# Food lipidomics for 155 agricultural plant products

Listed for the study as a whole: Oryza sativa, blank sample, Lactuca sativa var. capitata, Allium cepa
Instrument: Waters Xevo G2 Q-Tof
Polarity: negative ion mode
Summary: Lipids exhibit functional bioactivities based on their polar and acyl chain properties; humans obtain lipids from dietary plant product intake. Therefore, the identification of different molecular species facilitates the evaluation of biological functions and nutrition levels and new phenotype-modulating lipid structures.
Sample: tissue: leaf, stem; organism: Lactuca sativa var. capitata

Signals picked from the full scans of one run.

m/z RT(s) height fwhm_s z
874.558 166 1.6e2 3 -
669.456 166 1.3e2 2 -
134.035 166 2.1e2 4 -
160.842 167 4.9e2 11 -
160.834 167 3.8e2 1 -
848.506 167 3.4e2 2 -
800.499 167 1.9e2 1 -
142.884 167 2.7e2 2 -
187.863 168 4.9e2 2 -
856.537 168 3.1e2 1 -
849.533 168 2.4e2 4 -
255.828 168 1.4e2 2 -
144.883 168 3.8e2 3 -
221.845 168 2.3e2 3 -
132.870 168 1.7e2 3 -
123.058 168 2.6e2 3 -
695.467 169 2.4e2 2 -
857.521 169 3.7e2 1 -
322.716 169 2.8e2 2 -
320.717 169 2.9e2 3 -
134.862 170 2.0e2 3 -
639.453 170 4.5e2 4 1
671.459 170 4.0e2 3 -
141.868 171 3.3e2 2 -
134.867 171 2.0e2 5 -
745.481 171 1.5e2 3 -
223.838 171 1.2e2 1 -
142.884 171 2.0e2 3 -
219.846 171 5.2e2 3 -
168.891 171 1.6e2 2 -
838.534 171 1.5e2 1 -
255.818 172 4.2e2 2 -
109.044 172 5.0e2 3 -
137.010 172 2.7e2 3 -
178.979 172 1.3e2 1 -
944.584 173 1.7e2 2 -
221.844 174 4.2e2 5 -
322.714 174 3.4e2 3 -
182.835 174 1.6e2 4 -
671.461 174 3.5e2 3 -
840.537 174 5.0e2 4 -
199.807 174 4.1e2 3 -
187.857 174 4.0e2 2 -
257.821 174 3.1e2 1 -
144.881 174 3.0e2 2 -
693.454 175 1.6e2 3 -
324.721 175 3.3e2 1 -
669.452 175 2.3e2 2 -
134.038 175 1.8e2 3 -
106.039 175 2.9e2 1 -
841.539 175 2.4e2 3 -
142.879 175 1.9e2 2 -
134.866 175 1.8e2 1 -
132.867 175 1.8e2 2 -
121.040 175 1.3e2 2 -
838.538 176 2.0e2 2 -
868.521 176 1.6e2 3 -
174.955 176 1.8e2 4 -
136.053 176 1.7e2 2 -
259.820 176 1.3e2 2 -
852.513 176 3.8e2 3 -
841.496 176 3.0e2 1 -
834.510 176 1.7e2 1 -
774.491 177 4.4e2 2 -
836.539 177 2.8e2 3 -
789.521 177 2.4e2 3 -
850.501 177 2.3e2 3 -
887.487 177 1.9e2 1 -
187.863 177 4.4e2 3 -
787.501 177 3.2e2 1 -
134.040 177 1.9e2 2 -
805.521 177 4.0e2 3 -
106.042 177 2.2e2 2 -
671.474 177 3.6e2 3 -
324.714 177 1.5e2 3 -
160.839 178 4.9e2 3 -
865.507 178 1.9e2 2 -
693.462 178 1.9e2 1 -
823.465 178 1.4e2 2 -
134.866 178 2.8e2 2 -
142.882 178 2.1e2 3 -
853.524 178 2.5e2 3 -
788.500 178 1.3e2 3 -
672.478 179 2.9e2 2 -
257.818 179 2.0e2 2 -
856.522 179 4.0e2 3 -
162.837 179 4.0e2 2 -
106.038 179 1.6e2 2 -
189.863 179 1.6e2 1 -
136.047 179 1.5e2 2 -
841.537 179 2.1e2 2 -
107.026 179 1.4e2 3 -
180.921 180 1.9e2 3 -
174.955 180 1.4e2 3 -
223.843 180 3.4e2 1 -
164.836 180 3.1e2 3 -
859.552 180 4.2e2 2 1
752.495 180 1.4e2 4 -
320.718 180 2.2e2 3 -
829.530 181 1.6e2 2 -
695.466 181 3.6e2 3 -
671.474 181 3.1e2 2 -
324.708 181 3.6e2 3 -
189.859 181 2.6e2 2 -
143.864 181 1.4e2 3 -
144.884 182 3.4e2 4 -
432.627 182 1.5e2 2 -
671.466 182 2.8e2 1 -
947.610 183 1.9e2 4 -
693.458 183 2.7e2 1 -
146.940 183 2.1e2 1 -
162.839 183 4.8e2 2 -
136.052 183 1.2e2 6 -
199.804 184 5.0e2 5 -
109.042 184 5.0e2 2 -
219.849 184 4.3e2 4 -
823.478 184 4.2e2 3 1
141.866 184 2.6e2 3 -
956.530 184 3.1e2 2 -
695.475 184 2.8e2 2 -
841.553 184 3.0e2 1 -
320.713 184 2.4e2 3 -
263.885 184 2.3e2 1 -
843.559 185 3.1e2 4 -
956.510 185 2.5e2 3 -
842.562 185 4.5e2 6 -
693.456 186 3.5e2 2 -
125.035 186 1.3e2 4 -
805.531 186 2.7e2 2 -
150.068 186 1.4e2 2 -
221.842 187 4.0e2 3 -
671.470 187 3.6e2 5 -
946.617 187 2.5e2 3 -
201.807 187 1.7e2 2 -
811.466 187 1.7e2 3 -
130.042 187 1.5e2 3 -
180.922 187 2.0e2 3 -
189.860 187 1.8e2 2 -
120.059 187 1.8e2 2 -
696.470 187 1.5e2 2 -
770.501 188 3.0e2 4 -
110.036 188 2.0e2 2 -
142.883 188 3.1e2 2 -
817.543 188 2.0e2 2 -
210.948 188 1.3e2 5 -
735.481 189 3.3e2 4 -
123.054 189 2.0e2 3 -
187.864 189 2.4e2 1 -
164.840 189 1.4e2 4 -
139.006 189 1.3e2 2 -
671.454 189 5.0e2 5 -
849.527 189 4.4e2 2 -
669.454 189 1.7e2 3 -
109.040 190 5.6e2 8 -
611.392 190 2.7e2 2 -
842.557 190 1.6e2 6 -
669.441 190 1.4e2 3 -
137.011 190 1.5e2 2 -
221.845 190 5.1e2 6 -
322.716 190 2.3e2 7 -
860.563 190 1.8e2 3 -
936.449 191 5.1e2 3 -
485.277 191 1.7e2 3 -
905.462 192 4.3e2 4 -
816.528 192 2.1e2 6 -
967.429 192 1.3e2 6 -
836.557 193 3.5e2 3 -
257.819 193 2.4e2 5 -
895.452 193 2.3e2 4 -
958.432 193 2.1e2 6 -
136.054 193 1.8e2 5 -
872.558 194 2.1e2 3 -
795.518 195 2.4e2 5 -
123.061 195 1.6e2 6 -
954.546 195 1.4e2 3 -
600.394 195 1.3e2 2 -
201.806 195 1.2e2 7 -
599.400 196 5.4e2 3 -
624.412 196 3.4e2 3 -
873.584 196 3.8e2 3 -
320.717 196 2.3e2 6 -
734.249 196 2.0e2 4 -
761.500 196 1.6e2 3 -
814.475 197 3.6e2 3 1
693.453 197 2.5e2 3 -
636.408 197 3.7e2 3 -
633.441 197 3.5e2 4 -
160.842 197 3.0e2 8 -
840.545 197 2.0e2 3 -
800.542 197 1.6e2 3 -
738.495 198 4.3e2 3 -
123.055 198 1.9e2 3 -
137.009 198 1.5e2 4 -
132.868 199 1.2e2 7 -
637.420 199 1.6e2 4 -
162.837 200 5.2e2 4 -
199.804 200 4.8e2 3 -
633.429 200 3.2e2 2 -
144.881 200 2.8e2 4 -
746.508 200 2.2e2 2 -
